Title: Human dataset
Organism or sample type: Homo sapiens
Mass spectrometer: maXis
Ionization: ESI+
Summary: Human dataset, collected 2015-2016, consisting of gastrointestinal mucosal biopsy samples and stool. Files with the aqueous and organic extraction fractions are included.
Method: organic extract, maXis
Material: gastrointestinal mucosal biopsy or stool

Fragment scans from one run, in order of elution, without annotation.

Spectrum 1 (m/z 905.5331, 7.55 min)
Ion m/z|height
169.0176|100
341.2869|93
435.2627|32
342.2896|17
187.0270|9
112.9939|8
436.2649|7
170.0204|4
343.2918|3
267.2534|2
437.2668|1
184.0639|1
109.0959|1

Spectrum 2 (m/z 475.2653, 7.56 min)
Ion m/z|height
475.2654|100
341.2950|50
134.9784|24
342.2980|14
209.0129|13
381.2842|10
176.9878|5
457.2532|4
443.2409|4
458.2521|3
152.9910|2
382.2849|2
336.9641|2
136.9263|2
168.9537|2
169.0202|2
186.9599|2
191.0045|2
343.3044|2
111.1121|1
206.0049|1
103.0731|1
298.9534|1
410.9985|1
267.2655|1
123.1144|1
109.0987|1
341.3563|1
225.9798|1
135.0064|1
150.9422|1
262.9260|1
135.9823|1
194.9979|1
393.9786|1
285.2715|1

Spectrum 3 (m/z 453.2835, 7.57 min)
Ion m/z|height
169.0220|100
341.2956|87
112.9969|63
342.2985|20
187.0317|7
170.0256|4
109.0983|3
343.3006|2
285.2707|2
267.2607|2
95.0827|2
94.9868|2

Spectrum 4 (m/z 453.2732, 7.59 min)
Ion m/z|height
341.2877|100
169.0182|95
112.9945|58
342.2903|18
187.0276|7
170.0205|4
109.0961|3
343.2937|2
267.2543|2
94.9843|2
285.2637|2
123.1105|2
95.0801|2
249.2447|1

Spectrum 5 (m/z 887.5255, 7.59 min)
Ion m/z|height
169.0175|100
435.2621|19
341.2873|19
112.9940|9
436.2666|9
184.0643|7
342.2875|7
170.0197|5
627.5021|4
171.0255|3
629.5121|2
109.0934|2
628.5010|2
630.5117|2
187.0255|2
267.2570|2
437.2675|2
268.2584|2
475.2538|2
249.2359|2
151.0070|1
95.0859|1
433.2664|1
265.0721|1
137.0876|1
341.1261|1
123.1131|1
93.0630|1
147.1124|1
343.2946|1
113.1181|1
124.9934|1
439.2879|1

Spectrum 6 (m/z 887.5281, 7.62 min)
Ion m/z|height
169.0181|100
435.2649|21
341.2862|15
184.0657|11
112.9947|5
436.2689|5
627.5027|5
629.5179|5
342.2891|4
170.0219|3
267.2564|2
475.2513|2
187.0288|2
171.0210|2
185.0662|1
155.0024|1
105.0644|1
438.3026|1
138.1267|1
203.1705|1
630.5218|1
149.8742|1
283.0055|1
375.2849|1
437.2613|1
135.1064|1
123.1108|1
161.1256|1
243.0088|1
111.1127|1
169.0738|1
629.5643|1
433.2802|1
491.3433|1
628.5082|1
94.9864|1

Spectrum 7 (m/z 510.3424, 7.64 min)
Ion m/z|height
369.3275|100
169.0220|69
341.2953|67
112.9973|29
338.3315|26
370.3306|25
342.3024|8
187.0329|7
339.3379|6
269.1106|4
95.0824|4
155.0075|4
435.2747|4
371.3299|4
325.1689|3
142.0236|3
173.0130|3
267.2611|3
111.1177|3
295.2954|3
93.0676|3
181.0743|3
137.1251|3
216.0597|2
508.3310|2
124.0188|2
315.9343|2
139.1529|2
200.9519|2
510.3412|2
259.1296|2
123.1263|2
146.0024|2
313.3058|2
109.1010|2
220.9534|2

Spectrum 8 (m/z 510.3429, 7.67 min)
Ion m/z|height
369.3275|100
370.3307|24
169.0225|16
341.2973|15
338.3344|15
112.9973|7
173.0184|5
339.3370|5
155.0075|5
98.9811|4
371.3297|3
342.2984|3
216.0591|3
124.0128|3
187.0325|2
109.0983|2
95.0818|2
137.1286|2
142.0211|2
340.3378|2
123.1140|2
295.2924|2
198.0488|2
313.3043|2
111.1139|1
449.2881|1
97.0954|1
170.0261|1
180.0381|1
277.2821|1

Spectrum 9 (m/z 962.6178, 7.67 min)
Ion m/z|height
369.3273|100
510.3422|85
370.3302|32
492.3331|27
511.3448|24
341.2971|14
216.0569|12
338.3328|11
449.2928|11
509.2045|8
184.0725|7
493.3342|5
512.3461|5
659.2027|5
155.0069|5
371.3321|4
342.2998|4
198.0480|4
339.3361|3
280.9702|3
242.9514|3
695.2260|3
336.9323|3
661.2055|3
394.9451|3
621.1865|3
475.2663|3
660.2078|3
392.9547|2
943.4658|2
510.2108|2
450.2970|2
527.2116|2
679.2194|2
338.9259|2
142.0249|2

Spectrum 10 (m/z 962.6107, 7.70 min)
Ion m/z|height
369.3241|100
510.3387|61
492.3281|28
370.3279|24
341.2961|21
511.3440|21
338.3299|15
216.0558|10
475.2656|10
184.0685|8
342.2977|8
336.9315|8
392.9511|6
476.2639|6
449.2887|6
660.2054|6
509.2001|5
659.2020|5
450.2910|5
775.4578|5
493.3355|5
155.0036|5
491.1822|4
662.1967|4
374.9454|4
337.9253|4
266.9830|4
372.9467|4
492.1930|4
661.1954|4
663.1933|3
242.9475|3
261.2570|3
371.3314|3
525.2548|3
296.2896|3

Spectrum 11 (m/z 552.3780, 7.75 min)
Ion m/z|height
184.0663|100
104.1037|17
552.3782|12
185.0717|9
369.3212|7
534.3665|6
285.9403|4
242.9465|3
166.0569|3
370.3244|3
535.3696|3
124.9969|3
229.9220|3
258.1048|2
247.9309|2
227.9359|2
105.1067|2
173.0137|2
186.0709|2
230.9256|2
341.3068|1
163.0039|1
239.9433|1
337.1879|1
212.9260|1
206.9324|1
164.0902|1
403.3446|1
100.0374|1
199.0305|1
286.9525|1
509.1950|1
531.2205|1
536.3705|1
112.9991|1
168.9587|1

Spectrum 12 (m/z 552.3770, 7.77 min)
Ion m/z|height
184.0665|100
104.1026|22
552.3773|21
185.0706|11
124.9948|8
534.3650|4
186.0727|3
369.3174|3
285.9488|3
247.9302|3
166.0558|2
258.0996|2
535.3683|2
105.1046|2
260.9559|2
242.9440|2
239.9478|2
229.9196|2
382.3159|2
245.9448|2
478.3111|1
283.9552|1
536.3700|1
447.2690|1
200.9388|1
188.9263|1
211.9041|1
323.9856|1
155.0043|1
343.1821|1
463.1977|1
259.1056|1
334.8734|1
192.9953|1
117.8570|1
170.9353|1

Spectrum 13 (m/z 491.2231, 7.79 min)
Ion m/z|height
322.3325|100
184.0657|29
150.9418|24
340.3437|21
322.3743|16
323.3370|13
308.7697|12
477.2022|12
104.1016|12
214.0403|11
242.9815|11
424.1973|11
170.9691|11
222.9959|11
224.9804|11
169.9544|10
446.3615|10
445.0815|10
208.9125|10
297.0563|10
357.2069|10
301.1161|10
302.1587|10
422.2223|10
462.2442|10
376.1496|9
389.9872|9
207.1093|9
420.2111|9
427.2569|9
277.1278|9
477.3357|9
486.2539|9
140.0641|9
168.9488|9
239.2204|9

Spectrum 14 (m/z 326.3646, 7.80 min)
Ion m/z|height
326.3644|100
186.2145|26
184.1987|4
187.2172|4

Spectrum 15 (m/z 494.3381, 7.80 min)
Ion m/z|height
322.3331|100
494.3340|17
184.0670|13
323.3361|13
340.3475|10
465.2165|8
155.0076|6
420.3001|5
97.0615|5
124.9967|5
139.1106|5
221.1061|5
239.0543|4
438.1267|4
476.3417|4
140.0570|4
325.1898|4
222.2011|4
104.0972|4
324.3521|4
242.9919|4
249.2159|4
109.0924|4
186.9625|4
237.0915|4
279.9609|4
207.0511|4
286.2719|4
477.2120|4
168.9452|4
329.1905|4
141.0137|4
275.8982|4
340.2857|4
477.1576|4
93.8629|4

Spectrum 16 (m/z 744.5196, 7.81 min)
Ion m/z|height
603.5071|100
184.0661|89
604.5075|51
605.5115|27
475.2586|17
263.2272|17
601.4899|13
339.2766|11
265.2412|11
185.0675|11
109.0972|11
161.1230|10
664.0079|9
606.5126|9
438.1849|8
678.4390|8
481.3349|8
128.0556|8
265.2914|7
137.1263|7
445.1821|7
175.1423|7
119.0404|7
674.3912|7
341.2908|7
168.9685|7
306.8899|7
604.6210|7
111.1072|6
591.1547|6
188.1221|6
577.8052|6
177.1155|6
460.1951|6
543.1650|6
267.2605|6

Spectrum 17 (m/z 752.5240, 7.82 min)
Ion m/z|height
184.0650|100
361.2569|52
362.2615|31
392.2758|27
203.1680|20
169.0219|19
307.2869|16
341.2869|16
294.3009|15
475.2593|15
269.2178|14
292.2819|13
361.2945|12
189.1193|12
342.2908|12
612.5178|11
147.1124|11
204.0787|11
145.0957|11
476.2681|10
109.0924|10
393.2719|10
613.5229|10
368.7575|10
247.2023|9
363.2620|9
364.2027|9
553.4138|9
611.4989|9
171.1068|9
495.3838|9
585.2396|9
112.9946|8
213.1427|8
493.3536|8
510.1431|8

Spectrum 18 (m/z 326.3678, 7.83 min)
Ion m/z|height
326.3676|100
186.2161|25
187.2188|4
184.2003|3

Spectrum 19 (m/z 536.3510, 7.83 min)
Ion m/z|height
395.3393|100
396.3394|24
364.3452|16
365.3487|8
321.3041|6
155.0059|5
173.0168|5
397.3413|5
198.0450|5
478.2127|4
435.2079|4
224.9764|4
111.1123|4
98.9817|3
135.1118|3
121.0980|3
322.3097|3
133.0613|3
341.2241|3
477.2016|3
216.0542|3
168.9518|3
206.9645|3
518.3365|3
95.0808|3
398.3480|3
122.0992|3
303.2885|3
319.2968|3
186.9640|2
495.2119|2
107.0784|2
125.0934|2
184.0672|2
250.9310|2
298.9528|2

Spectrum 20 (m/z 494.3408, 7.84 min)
Ion m/z|height
322.3364|100
184.0669|62
104.1049|26
212.9863|23
340.3436|22
156.9568|20
419.2493|18
266.9962|17
421.3196|15
154.9363|15
314.1639|15
466.2276|14
420.3081|14
453.2491|14
453.3172|14
121.0581|13
426.7591|13
448.1347|13
465.2225|13
155.0074|13
140.0723|13
339.2332|13
325.9841|12
285.2427|12
323.3356|12
161.0196|12
224.9785|12
108.9169|11
271.9691|11
449.3053|11
209.0061|11
243.1644|11
341.1690|11
98.9771|11
307.0177|11
125.0016|11

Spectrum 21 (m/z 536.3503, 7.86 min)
Ion m/z|height
395.3374|100
396.3399|34
364.3438|27
321.3027|9
155.0051|8
173.0153|7
397.3436|6
365.3519|6
98.9800|5
142.0236|4
478.3062|4
123.1125|4
109.0965|4
121.0972|4
198.0471|4
216.0548|4
135.1127|3
536.3486|3
364.4016|3
216.0908|3
150.9419|3
365.4008|2
133.0609|2
137.1274|2
475.3093|2
303.2891|2
111.1109|2
359.3074|2
149.1245|2
377.3277|2
335.2865|2
177.1563|2
518.3406|2
97.1008|2
197.1217|2
293.2028|2

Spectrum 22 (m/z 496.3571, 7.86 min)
Ion m/z|height
184.0680|100
465.2232|36
149.1251|31
98.9819|27
478.3109|26
104.1039|24
340.3453|23
322.3343|23
454.3171|21
359.1771|18
210.9586|17
184.0398|17
140.0626|17
355.3449|17
173.0897|17
381.6537|16
171.0221|16
138.0584|15
156.9563|15
294.9788|15
177.0981|15
201.1242|14
398.1930|14
311.0179|14
229.0003|14
341.2939|14
345.1930|14
331.1284|14
436.3296|14
212.9863|13
261.0336|13
457.1795|13
110.1294|13
144.9888|13
187.0289|13
222.0483|13

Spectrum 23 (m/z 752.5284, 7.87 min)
Ion m/z|height
184.0668|100
361.2615|88
392.2786|44
341.2968|37
121.0981|30
362.2619|28
495.3898|26
203.1756|23
269.2197|19
611.5158|19
169.0230|18
149.0972|17
307.2926|17
475.2628|17
363.2686|16
389.2874|16
271.2249|16
365.2792|15
612.5140|15
167.1348|14
335.1409|14
449.3085|14
146.9816|14
171.1105|14
332.2798|13
613.5322|13
676.1100|13
697.4548|13
121.0622|13
189.1535|13
462.8710|13
577.5124|13
617.9044|13
444.3086|13
138.0491|13
206.9589|13

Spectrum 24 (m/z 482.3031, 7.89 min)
Ion m/z|height
341.2915|100
342.2957|51
310.2981|32
339.2736|29
110.1019|15
133.0612|15
340.2730|15
313.0322|15
197.1573|14
216.0579|14
143.0751|14
111.1138|13
184.0695|13
139.0031|13
181.1517|13
182.0813|13
221.0535|13
393.7024|13
135.9616|13
131.0445|12
366.1636|12
367.0618|12
370.9986|12
191.1362|12
109.0971|12
151.0655|11
312.7580|11
303.1788|11
64.0295|11
189.0807|11
332.1407|11
230.8743|11
286.1751|11
478.3318|11
149.1343|11
296.0164|11

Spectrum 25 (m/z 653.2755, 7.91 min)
Ion m/z|height
184.0669|100
579.2042|46
337.0114|39
145.0968|24
523.1482|21
524.1462|18
653.2789|18
635.2626|17
636.2584|16
597.2173|16
281.1115|15
140.0604|14
525.1544|14
361.1967|14
343.1748|13
339.2065|13
599.2186|13
393.0740|12
541.1566|11
419.2936|11
512.1780|11
636.2983|10
53.0443|10
285.1528|10
271.9918|10
469.1005|9
135.1106|9
146.0993|9
180.1027|9
637.2831|9
504.2823|9
582.2301|9
108.9915|9
348.1876|9
163.0081|8
417.2935|8

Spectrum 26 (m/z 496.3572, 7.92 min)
Ion m/z|height
322.3315|100
184.0679|96
267.1555|87
303.1731|71
465.2167|58
156.9570|51
340.3437|49
285.1648|42
323.3422|42
98.9790|39
494.3369|34
466.2145|24
286.1674|23
477.3719|23
425.7943|20
158.0793|20
169.0214|20
212.9875|19
121.0952|18
131.0838|18
385.0715|18
243.9769|18
275.1908|18
301.1527|18
320.2119|18
289.0553|17
142.0244|17
249.1674|17
119.0824|17
123.1137|17
341.3443|17
255.1363|16
136.9212|16
284.2057|16
313.1392|16
322.1800|16

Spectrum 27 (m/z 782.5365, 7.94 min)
Ion m/z|height
184.0681|100
146.9773|25
782.5388|17
723.4662|13
599.4769|9
577.4981|8
724.4711|5
600.4853|4
578.5005|3
147.9839|2
185.0702|2
124.9945|2
504.3298|2
478.3154|2
467.2339|2
579.5021|2
123.1139|2
601.4824|1
725.4790|1
522.3364|1
645.4358|1
164.9851|1

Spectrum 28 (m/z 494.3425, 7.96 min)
Ion m/z|height
322.3367|100
323.3393|23
340.3446|22
494.3406|17
420.3074|7
476.3301|7
341.3470|6
155.0045|4
324.3415|4
421.3060|3
342.3502|2
184.0693|2
465.2090|2
477.3386|2
198.0447|1
124.9974|1
98.9800|1
142.0245|1
402.2973|1
476.4111|1
478.3100|1

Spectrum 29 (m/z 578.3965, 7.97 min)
Ion m/z|height
184.0681|100
104.1031|25
578.3925|18
185.0723|8
560.3829|8
395.3368|8
303.1810|6
124.9975|5
224.9759|5
466.2368|5
363.2806|5
396.3555|5
504.3339|4
471.2281|4
128.0566|4
391.1727|3
258.1010|3
279.1057|3
342.2971|3
110.8610|3
136.9469|3
358.2141|3
173.0220|3
340.2921|3
83.9342|3
406.2944|3
257.0671|3
354.2262|3
365.1657|3
465.2699|3
123.0719|3
162.0959|3
175.1411|3
422.1970|3
166.9168|3
413.9911|3

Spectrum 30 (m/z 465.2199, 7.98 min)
Ion m/z|height
465.2180|100
409.1589|23
184.0699|15
155.0053|9
409.1923|7
95.0838|7
153.1772|7
406.0140|7
421.2459|7
157.1138|6
370.0518|6
373.1363|6
294.3058|6
229.9222|6
174.1377|6
112.9885|6
347.2798|6
410.1614|5
145.0993|5
158.0145|5
163.1097|5
448.1599|5
121.0931|5
263.1325|5
278.2164|5
289.1333|5
292.2920|5
309.1098|5
310.2968|5
379.2508|5
161.9567|5
167.1352|5
186.0167|5
226.0595|5
349.2643|5
201.0457|5

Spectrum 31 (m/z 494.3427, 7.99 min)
Ion m/z|height
322.3359|100
340.3451|28
323.3397|27
494.3434|16
420.3090|10
155.0058|8
341.3489|6
476.3308|5
324.3415|3
477.3316|3
98.9811|2
142.0212|2
184.0684|1
491.2787|1
421.3163|1
342.3470|1
296.3192|1

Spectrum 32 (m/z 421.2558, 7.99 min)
Ion m/z|height
155.0056|100
98.9807|28
138.9977|12
129.0142|11
157.0082|10
419.2948|10
156.0126|9
365.1857|6
185.0761|6
339.2126|6
109.1006|5
322.2025|5
95.0825|5
357.2196|4
91.0558|4
335.8949|4
267.2601|4
135.0760|4
99.0009|4
186.9230|4
124.9978|3
136.9978|3
142.0789|3
161.1304|3
188.9996|3
325.0764|3
181.0231|3
253.0258|3
121.0961|3
136.1152|3
179.0372|3
308.6844|3
251.1103|3
174.9989|3
281.1414|3
137.1271|3

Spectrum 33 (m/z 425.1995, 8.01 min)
Ion m/z|height
425.1982|100
365.1794|52
281.1247|17
366.1829|7
207.0557|7
309.1232|6
155.0051|6
327.1289|5
369.1397|5
383.1884|4
156.0103|4
141.9713|4
282.1300|4
313.2605|3
299.8364|3
186.9421|3
281.1981|3
129.9642|3
248.9415|3
141.0147|3
211.1118|2
300.9457|2
189.9956|2
310.1211|2
109.0973|2
325.3237|2
94.1237|2
273.0844|2
281.1636|2
112.9945|2
124.9945|2
223.9661|2
363.2613|2
367.2081|2
148.9724|2
344.2080|2

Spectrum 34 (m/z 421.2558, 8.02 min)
Ion m/z|height
155.0058|100
98.9805|40
129.0156|12
185.0741|11
267.2560|9
138.9984|7
109.0964|7
365.1765|6
163.0120|6
95.0824|6
123.1122|6
158.0172|6
156.0067|5
281.1252|5
321.2010|5
137.1279|5
184.0687|5
339.2047|5
419.3014|4
327.1331|4
357.2176|4
123.0784|3
125.1334|3
165.1617|3
225.0651|3
186.0775|3
183.0436|3
204.9793|3
235.0195|3
351.0381|3
126.1449|3
130.9990|3
183.2077|3
217.0289|3
354.1846|3
145.1540|3

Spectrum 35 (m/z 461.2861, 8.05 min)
Ion m/z|height
169.0212|100
155.0051|38
112.9966|29
98.9819|12
121.1457|9
153.9927|8
167.0813|8
124.9993|8
191.9876|8
325.9987|8
419.2212|8
94.9868|7
141.0173|7
228.0425|7
49.0276|7
129.0687|7
91.0674|7
228.9319|7
116.0652|7
219.0822|7
233.0829|7
234.9023|7
171.0330|7
280.0865|7
111.1145|7
135.0762|7
170.0240|7
321.9380|7
109.1183|7
201.0093|7
278.1172|7
291.9831|7
304.2588|7
184.0666|6
233.0495|6
314.0761|6

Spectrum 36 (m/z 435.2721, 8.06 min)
Ion m/z|height
169.0212|100
112.9963|74
184.0625|17
433.2766|16
163.0134|13
155.0042|13
145.0970|12
107.1361|7
157.0087|7
93.0681|7
166.0578|7
421.2529|6
159.2012|6
127.0711|6
195.1736|6
168.0024|6
173.1299|6
210.1880|6
321.2043|6
365.2461|6
165.1701|5
198.0247|5
228.9789|5
163.1073|5
339.3068|5
149.1338|5
267.2726|5
94.9869|5
336.1834|5
71.0222|5
139.0907|5
179.0057|5
185.9816|5
297.9744|5
139.0166|5
162.0732|5

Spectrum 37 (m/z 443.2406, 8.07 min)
Ion m/z|height
443.2393|100
176.9882|48
184.0692|23
109.0962|17
163.0106|15
181.0159|14
201.0163|13
174.9821|12
176.0143|10
198.9951|10
239.2303|10
177.0469|10
230.0566|10
121.0962|9
168.0371|9
190.9917|9
166.0640|9
315.1333|9
247.2349|9
169.0182|9
243.0423|9
196.1343|9
333.2002|8
184.9866|8
194.9972|8
154.9919|8
314.0149|8
359.1882|8
171.0290|8
245.2007|8
309.9807|8
324.9753|8
170.9906|8
245.0545|8
279.1444|8
358.1642|8

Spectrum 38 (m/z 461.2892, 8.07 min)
Ion m/z|height
112.9963|100
169.0237|94
155.0064|81
98.9814|29
351.2573|16
267.3068|15
193.0259|14
256.0980|14
169.0604|13
459.3317|13
202.0237|13
238.0941|13
254.9351|13
205.1007|13
327.0302|13
151.1506|12
273.1296|12
330.0185|12
283.0402|12
342.1968|12
108.0399|12
237.0432|12
155.9834|12
185.0029|12
123.1114|11
243.0609|11
434.1485|11
107.0854|11
124.9945|11
210.9722|11
262.0521|11
77.9957|11
184.0616|11
233.9866|11
175.0583|11
405.0925|11

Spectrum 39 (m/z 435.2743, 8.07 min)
Ion m/z|height
169.0221|100
112.9978|55
433.2802|18
155.0073|14
163.0105|12
184.0676|10
122.1001|7
419.2414|7
339.2161|7
201.1600|7
178.0791|7
357.1793|7
391.2386|7
98.9786|7
184.1090|6
115.0063|6
319.0472|6
170.0294|6
265.9503|6
102.0850|6
131.0804|6
194.9778|6
211.0300|6
280.0917|6
160.1264|6
177.0856|6
239.9525|6
321.1977|6
353.2980|6
141.9570|6
224.9866|6
271.0247|6
333.2329|6
393.1163|6
117.0639|6
138.9441|6

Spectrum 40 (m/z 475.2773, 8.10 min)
Ion m/z|height
251.0393|100
363.1603|90
307.0992|85
308.1040|25
364.1638|24
252.0437|21
169.0225|15
147.1084|11
419.2191|11
251.0773|10
367.3068|10
134.9786|9
363.2135|7
184.0709|7
112.9980|7
363.2744|6
269.0413|6
245.1095|6
341.2919|5
457.2472|5
415.2191|5
307.0050|5
351.2745|5
129.0668|5
197.8883|4
287.0730|4
400.1651|4
185.0643|4
320.9696|4
119.0136|4
193.1522|4
136.9451|4
284.0901|4
404.0793|4
458.2624|4
119.0858|4
